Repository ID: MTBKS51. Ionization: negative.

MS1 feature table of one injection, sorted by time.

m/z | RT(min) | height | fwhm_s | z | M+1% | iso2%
183.021 | 14.51 | 4.1e0 | 5 | - | - | -
112.985 | 14.52 | 2.3e1 | 12 | - | - | -
293.174 | 14.52 | 2.3e1 | 3 | - | - | -
137.007 | 14.53 | 1.4e1 | 3 | - | - | -
170.836 | 14.54 | 3.4e1 | 8 | - | - | -
102.936 | 14.55 | 2.2e1 | 5 | - | - | -
113.929 | 14.55 | 1.6e1 | 5 | - | - | -
160.839 | 14.56 | 1.3e1 | 4 | - | - | -
311.173 | 14.56 | 8.1e0 | 4 | - | - | -
136.893 | 14.57 | 3.0e1 | 5 | - | - | -
144.920 | 14.57 | 2.4e1 | 4 | - | - | -
709.475 | 14.58 | 1.3e1 | 4 | - | - | -
293.182 | 14.59 | 2.0e1 | 6 | - | - | -
101.930 | 14.60 | 1.9e1 | 15 | - | - | -
216.852 | 14.60 | 1.6e1 | 11 | - | - | -
118.922 | 14.60 | 1.3e1 | 3 | - | - | -
321.213 | 14.60 | 2.2e1 | 7 | - | - | -
485.277 | 14.61 | 3.8e1 | 3 | - | - | -
713.178 | 14.61 | 1.7e1 | 7 | - | - | -
153.868 | 14.62 | 9.8e0 | 5 | - | - | -
492.096 | 14.63 | 1.0e1 | 4 | - | - | -
113.927 | 14.64 | 1.9e1 | 4 | - | - | -
163.859 | 14.64 | 1.0e1 | 6 | - | - | -
167.874 | 14.64 | 6.1e0 | 3 | - | - | -
102.940 | 14.65 | 2.2e1 | 4 | - | - | -
112.981 | 14.65 | 1.3e1 | 6 | - | - | -
127.873 | 14.65 | 8.1e0 | 4 | - | - | -
197.804 | 14.65 | 1.6e1 | 5 | - | - | -
637.147 | 14.65 | 1.3e1 | 5 | - | - | -
144.918 | 14.66 | 2.8e1 | 6 | - | - | -
112.985 | 14.67 | 2.4e1 | 8 | - | - | -
183.862 | 14.67 | 8.0e0 | 8 | - | - | -
683.459 | 14.68 | 1.9e1 | 11 | - | - | -
265.149 | 14.68 | 9.1e0 | 7 | - | - | -
135.903 | 14.69 | 1.6e1 | 4 | - | - | -
176.862 | 14.69 | 8.1e0 | 2 | - | - | -
421.219 | 14.71 | 2.1e1 | 7 | - | - | -
118.900 | 14.71 | 1.2e1 | 7 | - | - | -
125.895 | 14.71 | 1.0e1 | 7 | - | - | -
128.939 | 14.72 | 4.1e0 | 4 | - | - | -
120.894 | 14.73 | 9.1e0 | 4 | - | - | -
207.836 | 14.73 | 9.0e0 | 4 | - | - | -
449.314 | 14.73 | 5.1e0 | 5 | - | - | -
137.006 | 14.74 | 2.1e1 | 11 | - | - | -
102.938 | 14.74 | 1.9e1 | 4 | - | - | -
199.799 | 14.74 | 8.7e0 | 5 | - | - | -
189.850 | 14.74 | 7.4e0 | 7 | - | - | -
310.756 | 14.74 | 6.1e0 | 4 | - | - | -
114.936 | 14.75 | 2.1e1 | 8 | - | - | -
208.824 | 14.75 | 1.9e1 | 4 | - | - | -
113.932 | 14.75 | 1.4e1 | 5 | - | - | -
146.923 | 14.75 | 8.1e0 | 6 | - | - | -
293.181 | 14.76 | 2.0e1 | 4 | - | - | -
344.870 | 14.76 | 7.1e0 | 4 | - | - | -
405.268 | 14.77 | 3.4e1 | 4 | - | - | -
113.926 | 14.78 | 1.5e1 | 5 | - | - | -
200.857 | 14.79 | 2.9e1 | 13 | - | - | -
174.826 | 14.80 | 1.6e1 | 6 | - | - | -
208.818 | 14.80 | 1.3e1 | 4 | - | - | -
306.749 | 14.80 | 6.9e0 | 6 | - | - | -
118.924 | 14.81 | 1.9e1 | 11 | - | - | -
112.982 | 14.81 | 1.8e1 | 4 | - | - | -
494.111 | 14.81 | 1.1e1 | 5 | - | - | -
310.740 | 14.81 | 7.1e0 | 4 | - | - | -
195.812 | 14.82 | 1.2e1 | 5 | - | - | -
397.216 | 14.82 | 1.1e1 | 3 | - | - | -
178.864 | 14.82 | 1.1e1 | 3 | - | - | -
136.890 | 14.82 | 4.7e1 | 15 | - | - | -
168.837 | 14.82 | 2.7e1 | 10 | - | - | -
451.320 | 14.82 | 1.3e1 | 5 | - | - | -
112.986 | 14.86 | 2.6e1 | 3 | - | - | -
162.840 | 14.86 | 2.1e1 | 11 | - | - | -
326.185 | 14.86 | 1.4e1 | 5 | - | - | -
926.222 | 14.87 | 1.1e1 | 4 | - | - | -
120.903 | 14.87 | 8.1e0 | 4 | - | - | -
405.262 | 14.87 | 3.6e1 | 6 | - | - | -
714.169 | 14.87 | 1.0e1 | 6 | - | - | -
197.808 | 14.88 | 2.2e1 | 13 | - | - | -
216.861 | 14.88 | 2.1e1 | 6 | - | - | -
113.923 | 14.88 | 1.7e1 | 4 | - | - | -
195.809 | 14.88 | 1.2e1 | 4 | - | - | -
321.210 | 14.88 | 1.1e1 | 4 | - | - | -
306.742 | 14.88 | 1.1e1 | 4 | - | - | -
172.873 | 14.88 | 1.0e1 | 5 | - | - | -
153.870 | 14.88 | 8.1e0 | 5 | - | - | -
293.172 | 14.89 | 2.3e1 | 9 | - | - | -
709.477 | 14.89 | 1.4e1 | 5 | - | - | -
127.929 | 14.89 | 7.6e0 | 4 | - | - | -
485.289 | 14.90 | 3.8e1 | 6 | - | - | -
168.836 | 14.90 | 2.2e1 | 5 | - | - | -
714.183 | 14.90 | 1.3e1 | 7 | - | - | -
210.815 | 14.90 | 9.1e0 | 5 | - | - | -
685.482 | 14.91 | 1.7e1 | 4 | - | - | -
136.891 | 14.92 | 4.1e1 | 12 | - | - | -
101.933 | 14.92 | 2.5e1 | 10 | - | - | -
155.870 | 14.92 | 7.6e0 | 6 | - | - | -
120.898 | 14.92 | 7.1e0 | 5 | - | - | -
172.832 | 14.93 | 2.9e1 | 15 | - | - | -
310.747 | 14.93 | 9.1e0 | 6 | - | - | -
421.231 | 14.93 | 2.4e1 | 7 | - | - | -
